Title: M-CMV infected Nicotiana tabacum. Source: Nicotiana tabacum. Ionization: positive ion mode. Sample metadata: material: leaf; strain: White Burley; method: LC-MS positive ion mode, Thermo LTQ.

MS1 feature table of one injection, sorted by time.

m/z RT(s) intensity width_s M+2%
631.1 337 2.3e4 3 -
957.7 337 2.2e4 5 -
738.7 337 2.2e4 7 -
454.4 338 1.0e5 2 -
336.3 338 8.7e4 2 -
380.4 338 7.5e4 2 -
385.5 338 7.2e4 2 -
341.4 338 5.7e4 2 -
355.4 338 5.3e4 2 -
731.7 338 4.5e4 4 -
990.9 338 3.6e4 6 -
893.0 338 3.5e4 4 -
767.8 338 2.7e4 3 -
977.9 338 2.7e4 4 -
476.5 338 7.5e4 2 -
292.3 338 5.4e4 2 -
260.3 338 4.1e4 2 -
281.4 338 3.3e4 4 -
900.6 338 3.2e4 10 -
295.6 338 2.9e4 3 -
869.9 338 2.7e4 3 -
999.5 338 2.7e4 6 -
879.0 338 2.4e4 3 -
510.3 339 5.1e4 2 -
516.7 339 2.4e4 2 -
331.3 339 6.8e4 2 -
738.2 339 5.4e4 3 -
899.8 339 2.6e4 3 -
394.4 339 2.2e4 7 -
449.6 339 3.9e4 3 -
291.2 339 3.2e4 1 -
365.6 339 2.2e4 6 -
954.0 340 8.3e4 3 -
357.5 340 5.3e4 2 -
730.8 340 5.1e4 5 -
718.4 340 2.3e4 3 -
723.7 340 1.0e5 2 -
541.6 340 4.4e4 2 -
339.4 340 3.5e4 3 -
450.7 340 2.6e4 3 -
